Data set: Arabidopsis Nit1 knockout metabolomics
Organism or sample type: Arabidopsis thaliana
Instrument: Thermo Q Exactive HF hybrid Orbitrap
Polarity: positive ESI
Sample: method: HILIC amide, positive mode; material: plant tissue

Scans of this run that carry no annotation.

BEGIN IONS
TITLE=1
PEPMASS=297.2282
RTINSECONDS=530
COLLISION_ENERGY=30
60.0559 7
72.0810 7
114.1027 7
131.1293 100
END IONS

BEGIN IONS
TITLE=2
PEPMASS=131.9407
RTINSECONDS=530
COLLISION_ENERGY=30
60.0559 44
61.0528 8
61.0592 9
72.0809 52
73.0842 100
98.0792 8
115.1064 39
END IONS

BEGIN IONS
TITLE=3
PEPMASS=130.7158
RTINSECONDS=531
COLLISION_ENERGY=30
60.0560 41
72.0809 100
97.0764 5
114.1028 29
END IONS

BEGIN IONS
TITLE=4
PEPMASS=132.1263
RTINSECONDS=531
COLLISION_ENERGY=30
60.0560 43
61.0529 7
61.0593 9
72.0809 57
73.0842 100
98.0795 10
115.1065 35
END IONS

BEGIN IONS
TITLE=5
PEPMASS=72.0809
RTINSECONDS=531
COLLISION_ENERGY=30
55.0546 1
72.0809 100
END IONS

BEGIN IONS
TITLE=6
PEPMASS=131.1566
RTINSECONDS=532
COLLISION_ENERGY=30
60.0560 34
72.0809 100
97.0764 5
114.1028 28
END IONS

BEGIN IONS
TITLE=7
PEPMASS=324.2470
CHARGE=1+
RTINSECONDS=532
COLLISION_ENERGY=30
60.0559 9
72.0809 10
114.1027 7
131.1293 100
END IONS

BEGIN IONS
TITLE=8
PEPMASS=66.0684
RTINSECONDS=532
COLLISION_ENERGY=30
53.0391 3
55.0294 5
55.0546 100
56.0501 4
60.0560 35
66.0685 3
END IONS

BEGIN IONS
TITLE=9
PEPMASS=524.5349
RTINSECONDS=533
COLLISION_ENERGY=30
51.3080 21
88.8203 21
96.1851 18
131.1294 100
134.2179 23
216.1060 78
216.1306 35
END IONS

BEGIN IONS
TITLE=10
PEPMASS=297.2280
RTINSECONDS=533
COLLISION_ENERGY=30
60.0559 7
72.0809 8
114.1027 7
131.1292 100
END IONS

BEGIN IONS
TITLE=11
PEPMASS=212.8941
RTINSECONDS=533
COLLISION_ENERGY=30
50.3473 59
64.2068 65
67.3185 67
70.0654 100
108.2413 64
109.2091 68
END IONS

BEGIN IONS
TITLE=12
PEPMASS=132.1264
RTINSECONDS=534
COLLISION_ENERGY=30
60.0560 42
61.0530 8
61.0592 11
72.0809 53
73.0842 100
98.0794 7
101.9231 2
114.1033 2
115.1065 34
END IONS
